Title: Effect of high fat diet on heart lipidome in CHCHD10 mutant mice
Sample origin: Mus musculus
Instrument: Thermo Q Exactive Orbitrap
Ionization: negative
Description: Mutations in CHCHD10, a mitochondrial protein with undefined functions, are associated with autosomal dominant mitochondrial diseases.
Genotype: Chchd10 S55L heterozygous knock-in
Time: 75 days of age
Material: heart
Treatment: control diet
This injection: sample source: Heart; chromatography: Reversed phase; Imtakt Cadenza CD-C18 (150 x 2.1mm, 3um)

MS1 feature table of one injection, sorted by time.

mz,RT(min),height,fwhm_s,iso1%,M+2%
751.2699,6.62,1.1e5,12,-,-
797.2664,6.62,1.0e5,9,-,-
697.2891,6.62,6.9e4,7,-,-
819.2568,6.62,6.7e4,8,-,-
942.1034,6.62,5.1e4,6,-,-
688.2087,6.62,5.0e4,9,45,-
787.2676,6.62,4.8e4,7,-,-
248.9217,6.62,4.3e4,15,-,-
803.2833,6.64,1.2e5,9,34,-
767.2348,6.64,6.0e4,7,-,-
871.2708,6.64,5.7e4,7,-,-
395.2566,6.64,5.2e4,6,-,-
820.2729,6.64,5.1e4,6,-,-
742.2562,6.64,5.0e4,5,-,-
769.2345,6.64,4.3e4,8,-,-
769.2756,6.64,4.2e4,7,-,-
609.2777,6.66,6.7e4,11,-,-
695.4296,6.66,6.1e4,6,-,-
725.2665,6.66,5.4e4,11,-,-
595.3196,6.68,2.3e5,9,27,-
511.3044,6.68,6.0e4,7,-,-
1146.6068,6.68,4.5e4,5,-,-
681.2969,6.70,3.5e5,8,37,-
671.2681,6.70,2.9e5,7,36,29
459.2945,6.72,1.7e5,23,30,-
390.2688,6.76,4.7e5,7,19,4
526.3521,6.76,4.5e5,10,28,6
550.3522,6.76,1.1e5,10,31,-
621.3355,6.78,5.8e5,11,51,13
504.3104,6.78,1.2e5,10,28,-
594.3408,6.78,5.1e4,10,30,-
571.3376,6.80,6.1e4,7,27,-
690.3248,6.80,5.8e4,10,32,-
689.3248,6.80,5.5e4,10,-,-
552.3681,6.90,1.6e5,9,29,-
580.3630,6.90,7.3e4,10,34,-
556.2431,6.90,5.3e4,7,32,-
918.9918,6.90,4.7e4,7,-,-
511.3047,6.92,5.7e5,9,26,6
504.2718,6.92,4.8e5,9,26,4
521.2620,6.92,1.8e5,10,26,-
572.2592,6.92,1.6e5,9,26,-
694.4316,6.92,8.8e4,11,37,-
579.2925,6.92,6.5e4,9,27,-
494.2428,6.92,6.2e4,10,26,35
520.2455,6.92,6.1e4,7,-,-
640.2475,6.92,6.0e4,9,23,-
534.2616,6.92,5.8e4,10,24,-
589.2509,6.92,5.3e4,9,31,-
588.2335,6.92,4.6e4,7,-,-
566.2423,6.94,5.5e4,10,27,-
283.2647,7.01,4.6e4,11,22,-
647.3514,7.03,7.4e4,11,40,-
466.2946,7.05,4.2e5,10,24,4
534.2822,7.05,5.1e4,9,31,-
530.2874,7.07,2.5e5,10,27,6
547.2782,7.07,1.2e5,9,23,-
598.2751,7.07,8.3e4,10,25,-
438.3002,7.09,1.7e5,9,26,-
492.3106,7.17,4.4e4,10,25,-
271.2285,7.19,8.6e4,10,18,-
508.3413,7.19,4.7e4,11,-,-
636.3510,7.21,2.1e5,11,31,-
585.3532,7.21,1.2e5,11,32,6
464.3161,7.21,9.9e4,9,32,-
558.3346,7.21,5.5e4,10,28,35
523.2987,7.23,4.6e4,9,-,-
550.3180,7.25,1.3e5,9,27,-
594.3791,7.27,8.0e4,10,32,11
613.3374,7.27,7.3e4,9,30,-
437.2683,7.29,4.5e4,16,26,-
626.3490,7.33,1.3e5,11,32,-
576.3326,7.43,1.8e5,6,26,-
643.3116,7.43,6.7e4,4,-,-
670.3309,7.43,6.7e4,4,-,-
450.2993,7.43,5.9e4,5,-,-
666.3991,7.43,5.7e4,11,-,-
856.2863,7.43,5.3e4,6,53,-
850.2687,7.43,4.5e4,5,-,-
694.3078,7.45,1.4e5,15,-,-
834.2954,7.45,1.3e5,15,-,-
722.3319,7.45,1.0e5,7,-,-
738.2752,7.45,9.8e4,8,-,-
549.3133,7.45,8.8e4,9,-,-
669.3148,7.45,8.2e4,15,-,-
736.2785,7.45,7.9e4,7,-,-
1166.9916,7.45,7.4e4,16,-,-
1217.6711,7.45,6.1e4,13,-,-
613.3931,7.45,4.3e4,14,-,-
653.3414,7.47,5.9e5,13,-,-
626.3203,7.47,3.8e5,14,39,-
297.2434,7.47,3.4e5,8,20,-
688.3205,7.47,2.2e5,14,-,-
1175.6866,7.47,1.8e5,8,-,-
1289.6683,7.47,1.5e5,6,60,-
781.2726,7.47,1.4e5,10,-,-
283.2639,7.47,1.1e5,8,-,-
567.9999,7.47,1.1e5,7,-,-
513.3372,7.47,1.0e5,6,-,-
767.3128,7.47,9.7e4,13,-,-
